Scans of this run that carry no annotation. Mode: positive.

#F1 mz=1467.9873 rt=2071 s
{"masses": [745.4869,1453.4138,1380.1985,1394.2225,1440.6653,1405.3683,975.3091,1389.8751,975.5403,1127.0416], "heights": [1000,321,204,195,187,126,112,100,95,92]}

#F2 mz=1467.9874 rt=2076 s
{"masses": [745.4863,1395.8666,975.4329,1455.0913,1087.1862,1442.3579,1390.0226,1234.5325,1128.3682,1007.3069], "heights": [1000,193,166,153,138,123,112,105,89,80]}

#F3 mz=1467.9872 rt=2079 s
{"masses": [745.4865,1396.2856,1128.7614,975.5177,1407.4933,1455.6038,975.4355,1442.8011,1389.6746,447.6891], "heights": [1000,236,150,88,81,78,77,77,76,73]}

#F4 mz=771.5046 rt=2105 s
{"masses": [491.2628,521.3099,492.2665,522.3131], "heights": [1000,625,237,157]}

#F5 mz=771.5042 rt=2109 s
{"masses": [491.2629,521.3099,492.2665,522.3130], "heights": [1000,571,219,144]}

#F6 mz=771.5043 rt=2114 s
{"masses": [491.2627,521.3094,492.2661,522.3128], "heights": [1000,590,211,147]}

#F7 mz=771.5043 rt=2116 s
{"masses": [491.2629,521.3097,492.2663,522.3130,493.2692], "heights": [1000,583,263,165,45]}

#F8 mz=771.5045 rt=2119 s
{"masses": [491.2600,521.3065,492.2634,522.3099], "heights": [1000,575,260,153]}

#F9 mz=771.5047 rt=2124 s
{"masses": [491.2603,521.3069,492.2638,522.3102], "heights": [1000,601,260,165]}

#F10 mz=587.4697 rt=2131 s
{"masses": [569.4538,495.4181,570.4583,496.4221,513.4289,477.4075,337.2728], "heights": [1000,357,197,110,103,97,75]}

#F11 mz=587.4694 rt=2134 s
{"masses": [569.4539,495.4180,570.4578,513.4274,337.2733,477.4073,496.4218], "heights": [1000,400,202,128,102,87,63]}

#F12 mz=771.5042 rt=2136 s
{"masses": [491.2601,521.3066,492.2635,522.3100,493.2659], "heights": [1000,594,278,180,50]}

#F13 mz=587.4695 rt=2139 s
{"masses": [569.4545,495.4183,570.4578,477.4089,513.4298,337.2727,496.4217], "heights": [1000,399,196,108,101,91,79]}

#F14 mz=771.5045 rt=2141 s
{"masses": [491.2604,521.3071,492.2638,522.3104,493.2663], "heights": [1000,571,300,182,50]}

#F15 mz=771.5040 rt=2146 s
{"masses": [491.2604,521.3069,492.2639,522.3103,493.2663], "heights": [1000,568,292,186,54]}

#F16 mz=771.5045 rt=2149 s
{"masses": [491.2607,521.3072,492.2642,522.3106], "heights": [1000,597,226,151]}

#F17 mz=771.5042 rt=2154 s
{"masses": [491.2609,521.3074,492.2643,522.3109], "heights": [1000,604,217,137]}

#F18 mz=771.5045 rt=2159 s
{"masses": [491.2611,521.3078,492.2646,522.3110], "heights": [1000,567,216,144]}

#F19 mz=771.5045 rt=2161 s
{"masses": [491.2612,521.3078,492.2646,522.3111], "heights": [1000,562,246,144]}

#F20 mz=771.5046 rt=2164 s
{"masses": [491.2611,521.3077,492.2646,522.3110,469.2768], "heights": [1000,562,250,147,60]}

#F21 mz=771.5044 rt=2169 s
{"masses": [491.2613,521.3081,492.2647,522.3116,469.2769,543.2926], "heights": [1000,571,248,172,128,50]}

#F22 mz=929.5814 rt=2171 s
{"masses": [651.2807,652.2837,591.2610,609.2689,887.5687,799.6041], "heights": [1000,270,155,111,46,42]}

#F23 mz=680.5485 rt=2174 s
{"masses": [446.3473,428.3372,452.3370,470.3477,429.3402,236.1493,447.3503,471.3503,644.6445,453.3400], "heights": [1000,740,535,533,164,154,137,127,106,102]}

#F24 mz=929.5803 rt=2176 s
{"masses": [651.2807,652.2844,591.2603,609.2698,887.5673,644.6641], "heights": [1000,262,137,116,48,41]}

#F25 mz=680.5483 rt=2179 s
{"masses": [446.3475,428.3372,452.3370,470.3475,236.1497,447.3510,429.3400,453.3416,471.3513,644.6609], "heights": [1000,842,598,568,208,184,173,162,125,69]}

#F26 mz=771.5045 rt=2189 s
{"masses": [489.2461,543.2928,523.3243,469.2773,491.2621,490.2495,544.2960,524.3270,521.3082,470.2817], "heights": [1000,721,620,486,240,187,183,143,115,86]}

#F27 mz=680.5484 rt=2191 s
{"masses": [446.3479,428.3377,452.3374,470.3481,447.3518,236.1497,429.3402,471.3520,453.3405], "heights": [1000,729,568,524,215,177,166,129,121]}

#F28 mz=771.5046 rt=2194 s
{"masses": [489.2462,523.3242,543.2931,469.2773,490.2499,524.3287,544.2969,491.2614,470.2820,521.3077], "heights": [1000,583,551,333,199,182,147,105,76,57]}

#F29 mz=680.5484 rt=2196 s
{"masses": [446.3480,428.3376,452.3374,470.3479,447.3520,429.3408,236.1494,453.3404,471.3518,644.6597], "heights": [1000,842,625,541,187,180,165,135,115,46]}

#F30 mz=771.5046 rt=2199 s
{"masses": [489.2462,523.3243,543.2933,490.2498,469.2773,524.3284,544.2960,491.2630,521.3102], "heights": [1000,609,455,216,194,128,97,51,46]}

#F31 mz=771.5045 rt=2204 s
{"masses": [489.2464,523.3245,543.2932,490.2502,524.3280,469.2778,544.2966], "heights": [1000,532,356,239,174,141,110]}

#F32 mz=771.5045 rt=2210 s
{"masses": [489.2462,523.3243,543.2932,490.2499,524.3276,469.2775,544.2969], "heights": [1000,586,273,251,159,116,83]}

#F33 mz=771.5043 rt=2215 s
{"masses": [489.2464,523.3245,490.2500,543.2936,524.3282,469.2778,544.2977], "heights": [1000,602,277,226,179,86,77]}

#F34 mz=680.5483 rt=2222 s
{"masses": [446.3479,428.3376,452.3376,470.3482,447.3517,471.3515,429.3410,236.1496,453.3406], "heights": [1000,780,588,569,259,179,177,163,145]}

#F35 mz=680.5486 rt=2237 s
{"masses": [446.3485,428.3380,452.3381,470.3486,447.3517,429.3412,236.1499,453.3414,471.3521], "heights": [1000,790,555,542,189,189,168,150,115]}

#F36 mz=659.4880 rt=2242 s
{"masses": [347.2199,403.2462,348.2234,631.4924,404.2500], "heights": [1000,192,156,90,47]}

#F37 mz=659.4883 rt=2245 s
{"masses": [347.2199,403.2465,348.2235,631.4919,632.4948], "heights": [1000,212,157,126,56]}

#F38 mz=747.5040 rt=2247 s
{"masses": [493.2780,495.2937,467.2625,494.2815,496.2973,521.3099,490.2509,498.3136], "heights": [1000,747,248,218,159,105,53,52]}

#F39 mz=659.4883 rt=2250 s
{"masses": [347.2200,631.4918,403.2465,348.2237,632.4955,404.2505], "heights": [1000,280,217,163,109,42]}

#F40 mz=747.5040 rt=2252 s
{"masses": [493.2784,495.2939,494.2819,467.2631,496.2976,521.3105,490.2510], "heights": [1000,658,229,191,150,66,46]}

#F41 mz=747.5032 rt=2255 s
{"masses": [493.2786,495.2941,494.2821,467.2629,496.2973,521.3102], "heights": [1000,608,251,148,139,64]}

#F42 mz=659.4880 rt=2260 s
{"masses": [347.2201,631.4919,632.4955,403.2466,348.2233,633.4981,404.2496], "heights": [1000,777,320,252,175,64,47]}

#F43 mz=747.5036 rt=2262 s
{"masses": [493.2784,495.2941,494.2821,496.2975,467.2628], "heights": [1000,512,250,142,95]}

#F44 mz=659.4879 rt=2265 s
{"masses": [347.2199,631.4916,632.4953,403.2466,348.2234,633.4986,404.2506], "heights": [1000,980,371,241,191,84,48]}

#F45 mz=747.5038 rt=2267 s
{"masses": [493.2784,495.2941,494.2820,496.2975,467.2633], "heights": [1000,511,255,144,69]}

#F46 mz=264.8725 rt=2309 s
{"masses": [264.8726,246.8627,251.8147,253.2545,161.1622,211.2637,79.9176,256.0832,165.0338,192.8143], "heights": [1000,162,83,62,59,57,57,57,57,54]}

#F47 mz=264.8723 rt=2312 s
{"masses": [264.8723,246.8625,251.8149,256.1004,62.9537,140.0895,256.1777,119.9383,153.0106,246.8501], "heights": [1000,120,73,69,68,66,64,61,58,57]}

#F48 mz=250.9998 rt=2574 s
{"masses": [174.9920,98.9842,198.9610], "heights": [1000,697,42]}

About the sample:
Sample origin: Ascophyllum nodosum
Instrument: LTQ Orbitrap
Extract: ethyl acetate
Material: seaweed tissue extract
Dataset: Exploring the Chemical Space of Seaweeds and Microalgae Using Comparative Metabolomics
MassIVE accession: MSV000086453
